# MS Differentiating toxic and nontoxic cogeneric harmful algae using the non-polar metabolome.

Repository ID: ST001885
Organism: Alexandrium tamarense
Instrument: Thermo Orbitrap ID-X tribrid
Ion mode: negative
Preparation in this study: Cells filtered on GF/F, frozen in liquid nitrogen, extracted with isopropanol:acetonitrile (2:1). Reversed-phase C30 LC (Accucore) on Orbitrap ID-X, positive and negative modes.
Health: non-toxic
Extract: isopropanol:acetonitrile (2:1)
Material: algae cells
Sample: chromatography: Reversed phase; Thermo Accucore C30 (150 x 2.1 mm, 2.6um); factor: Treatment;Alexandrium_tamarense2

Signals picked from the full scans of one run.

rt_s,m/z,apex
397,1061.451,1.6e5
397,1025.698,1.3e5
397,827.678,1.2e5
398,761.594,1.9e5
398,172.830,1.2e5
398,851.677,4.3e5
398,1372.763,4.1e5
398,674.886,3.6e5
398,1149.763,3.1e5
398,170.833,2.8e5
398,897.539,2.1e5
398,1169.919,2.0e5
398,231.932,1.8e5
398,1437.886,1.7e5
398,1359.889,1.7e5
398,168.836,1.7e5
398,1061.623,1.5e5
398,669.548,1.5e5
398,1269.826,1.5e5
398,771.614,1.4e5
399,1005.597,2.6e5
399,777.662,2.4e5
399,1033.724,1.9e5
399,898.691,1.4e5
399,155.011,1.2e5
399,1011.608,1.2e5
400,704.583,6.1e5
400,1073.731,5.4e5
400,1125.762,4.5e5
400,695.547,1.7e5
400,805.631,1.6e5
400,1078.710,4.0e5
400,1079.714,2.5e5
401,1143.701,7.6e5
401,1029.537,2.3e5
401,1039.702,2.2e5
401,989.731,1.3e5
401,799.646,6.9e5
401,1410.899,2.5e5
401,719.692,2.4e5
401,877.693,2.3e5
401,803.750,2.2e5
401,1039.746,2.0e5
401,197.808,1.4e5
401,1049.731,1.3e5
401,999.751,1.2e5
402,1470.368,4.9e5
402,1469.368,3.3e5
402,924.707,1.3e5
402,1987.434,1.6e5
403,1359.879,4.5e5
403,1483.944,3.8e5
403,973.735,1.3e5
403,724.610,2.2e5
404,1270.824,4.8e5
404,946.692,3.4e5
404,705.576,2.9e5
405,1045.804,3.2e5
405,1021.736,1.6e5
405,1104.748,1.5e5
405,856.689,3.4e5
406,1001.697,5.3e5
406,1003.713,3.3e5
406,720.372,2.1e5
406,903.636,1.9e5
406,1119.779,1.4e5
406,1245.825,1.3e5
406,887.699,5.2e5
406,861.683,4.4e5
407,1102.766,2.1e5
407,1071.820,1.3e5
407,1544.387,3.8e5
407,1543.386,2.4e5
407,1227.809,1.3e5
408,1309.863,3.3e5
408,905.640,2.7e5
408,1281.832,2.7e5
408,1033.724,2.4e5
408,785.575,1.9e5
408,959.740,1.6e5
409,1193.750,5.0e5
409,958.737,1.6e5
410,829.693,7.2e5
410,955.740,2.5e5
410,856.712,1.7e5
410,1223.728,1.4e5
410,577.556,1.3e5
410,1005.756,4.5e5
410,689.682,2.9e5
410,231.932,2.4e5
410,921.704,1.6e5
410,1093.719,1.5e5
410,647.598,1.5e5
410,643.532,1.5e5
410,1228.762,1.4e5
410,1056.773,1.3e5
410,738.625,1.2e5
410,819.781,1.2e5
410,1266.067,1.2e5
411,717.713,7.8e5
411,684.547,6.7e5
411,827.677,6.3e5
411,293.176,3.7e5
411,957.683,2.5e5
411,711.559,2.5e5
411,701.549,2.1e5
411,593.587,1.7e5
411,805.766,1.7e5
411,889.824,1.6e5
411,173.436,1.5e5
411,933.683,1.4e5
411,776.758,1.4e5
411,1292.068,1.3e5
411,495.479,1.3e5
411,831.781,1.3e5
411,481.463,1.2e5
411,641.536,1.2e5
411,999.751,1.2e5
411,787.755,2.2e5
411,789.771,2.2e5
411,791.750,1.5e5
411,1349.826,1.4e5
411,817.766,1.4e5
412,747.724,7.1e5
412,1183.768,3.8e5
412,1196.842,2.7e5
412,1617.404,2.6e5
412,607.578,2.6e5
412,765.619,2.5e5
412,845.797,2.5e5
412,861.792,1.5e5
412,1107.746,1.5e5
412,591.572,1.4e5
412,805.657,1.4e5
412,879.709,7.6e5
412,1171.732,5.5e5
412,1335.879,4.0e5
412,1177.793,3.3e5
412,926.723,2.8e5
412,775.755,2.3e5
412,917.652,1.6e5
412,607.603,1.6e5
412,955.665,1.4e5
412,914.731,1.2e5
413,1128.781,6.4e5
413,1222.857,6.0e5
413,509.495,1.4e5
413,905.724,5.1e5
414,1077.762,4.7e5
414,718.716,4.3e5
414,805.693,2.3e5
414,1071.701,1.5e5
414,1029.729,1.7e5
415,1210.857,3.8e5
415,1052.791,1.4e5
416,1277.775,1.8e5
416,1227.759,1.3e5
416,894.370,7.2e5
416,299.099,5.6e5
416,1031.744,3.4e5
416,859.751,2.0e5
416,1691.424,1.7e5
416,697.579,1.7e5
417,1236.873,7.1e5
417,158.975,6.0e5
417,869.559,4.3e5
417,1222.909,2.3e5
417,959.699,1.9e5
417,1073.836,1.4e5
417,885.767,1.8e5
418,931.500,1.9e5
418,1054.806,1.7e5
418,985.714,2.1e5
418,1080.822,1.7e5
419,1262.940,1.6e5
419,952.707,1.2e5
419,1014.775,1.7e5
419,1003.746,1.5e5
420,1036.783,1.4e5
420,752.641,1.3e5
420,829.693,1.2e5
421,1040.791,6.3e5
421,1537.901,4.7e5
421,944.736,2.7e5
421,761.739,1.9e5
421,889.714,1.5e5
421,768.446,1.4e5
421,1377.858,1.6e5
421,993.762,1.4e5
421,1765.442,1.2e5
422,1121.750,4.9e5
422,1094.838,2.5e5
422,748.403,1.4e5
423,945.683,4.5e5
423,1185.783,3.6e5
423,831.709,1.7e5
423,1147.766,2.4e5
424,1105.793,3.0e5
424,1131.776,1.8e5
424,924.730,1.7e5
424,1273.812,1.6e5
424,1028.791,4.3e5
424,1231.841,2.8e5
424,731.729,1.7e5
426,1111.767,1.5e5
426,958.751,1.7e5
427,1034.789,3.1e5
427,983.697,1.2e5
427,933.756,5.1e5
427,712.578,2.3e5
428,789.771,3.1e5
428,926.746,2.3e5
428,609.593,2.1e5
428,881.724,1.7e5
428,887.783,1.9e5
428,957.725,1.3e5
429,759.760,3.9e5
429,1148.810,1.7e5
429,913.798,1.3e5
429,1060.768,3.9e5
429,1162.825,1.6e5
429,944.735,1.5e5
429,1037.780,1.2e5
431,1565.931,3.4e5
432,345.104,2.6e5
433,1108.854,3.1e5
434,922.402,4.7e5
434,158.975,3.8e5
434,1465.901,2.1e5
434,958.751,1.2e5
435,928.762,1.3e5
436,780.673,1.6e5
437,1624.151,3.9e5
437,1056.822,1.5e5
437,1082.838,3.5e5
438,1113.783,2.5e5
438,978.777,1.5e5
438,1162.826,1.2e5
442,878.746,2.0e5
442,1097.857,1.5e5
442,841.637,1.2e5
444,248.961,3.2e5
444,1011.772,1.6e5
444,1523.054,1.7e5
444,873.683,1.5e5
446,1485.975,1.4e5
446,1494.935,1.2e5
447,231.932,1.4e5
447,1569.980,1.3e5
447,1108.854,2.0e5
449,1588.086,1.9e5
450,1411.959,5.5e5
450,1453.932,3.6e5
450,801.807,2.1e5
450,904.762,1.5e5
451,1635.167,2.1e5
452,880.741,3.3e5
452,1488.054,2.0e5
453,950.433,1.6e5
454,1514.070,2.3e5
457,1477.146,2.8e5
457,1503.161,1.8e5
458,906.777,2.1e5
459,1435.993,3.1e5
460,1540.085,1.9e5
460,1502.069,1.3e5
462,1481.963,1.9e5
462,1616.116,2.0e5
462,1590.101,1.5e5
463,1439.991,4.1e5
463,1019.845,2.7e5
466,995.735,1.4e5
468,1516.085,6.9e5
469,1542.101,1.5e5
475,1530.101,1.7e5
476,1519.192,1.9e5
477,747.609,1.6e5
477,1646.177,1.3e5
479,1247.822,1.4e5
481,1364.995,1.6e5
482,1644.170,3.2e5
484,1544.116,1.7e5
492,384.935,1.6e5
492,452.923,1.3e5
497,257.052,1.9e5
497,949.751,1.4e5
501,1359.083,1.3e5
503,158.975,1.7e5
511,248.961,7.7e5
516,520.911,1.2e5
526,316.948,4.0e5
529,520.911,1.5e5
529,452.923,3.0e5
533,257.052,1.5e5
533,1337.869,1.4e5
534,180.973,2.9e5
542,588.897,1.3e5
549,384.935,3.3e5
549,473.005,1.3e5
550,368.999,1.2e5
551,520.911,2.2e5
552,452.923,4.1e5
552,158.975,1.3e5
552,588.897,1.3e5
581,368.999,1.4e5
582,551.037,1.4e5
591,469.030,1.5e5
591,368.999,1.2e5
592,455.014,1.7e5
592,387.026,1.4e5
594,593.082,1.8e5
594,551.037,1.5e5
594,192.989,1.4e5
594,419.032,1.2e5
596,355.019,1.6e5
597,341.004,1.8e5
601,259.002,1.5e5
603,437.023,1.8e5
603,583.038,1.2e5
603,569.022,1.2e5
605,358.994,1.3e5
607,276.992,1.2e5
607,519.027,1.4e5
608,405.017,2.0e5
609,505.011,1.4e5
609,451.039,1.2e5
610,391.001,1.7e5
611,308.998,1.6e5
613,423.007,1.6e5
613,226.995,1.2e5
614,323.013,1.5e5
614,537.018,1.4e5
616,487.020,1.6e5
618,401.005,1.2e5
643,601.029,1.2e5
674,306.919,1.8e5
678,512.879,1.3e5
682,714.844,3.1e5
682,704.815,1.2e5
689,646.856,3.6e5
692,510.882,3.0e5
692,636.827,1.2e5
692,648.853,1.2e5
693,578.868,3.3e5
693,374.906,1.8e5
694,442.894,2.7e5
695,782.831,2.8e5
698,580.865,1.2e5
701,850.819,2.2e5
701,716.841,1.3e5
702,918.806,2.1e5
703,387.026,1.6e5
703,469.030,1.6e5
703,501.036,1.6e5
703,250.995,1.3e5
703,204.989,1.3e5
703,1132.798,2.3e5
703,986.794,1.2e5
704,860.847,7.5e5
704,928.835,5.0e5
704,1064.810,2.5e5
704,657.888,1.6e5
704,433.012,1.4e5
704,226.995,1.2e5
704,996.822,3.5e5
704,373.010,1.9e5
704,826.854,1.9e5
704,291.008,1.7e5
704,345.104,1.5e5
704,975.533,1.4e5
704,1200.785,1.2e5
705,844.595,2.3e5
706,758.866,2.1e5
706,690.879,1.9e5
706,962.829,1.6e5
706,894.842,1.4e5
706,793.863,1.3e5
707,180.973,2.7e5
711,159.975,1.2e5
713,844.595,2.8e5
717,534.366,1.4e5
717,765.483,1.2e5
718,173.926,1.2e5
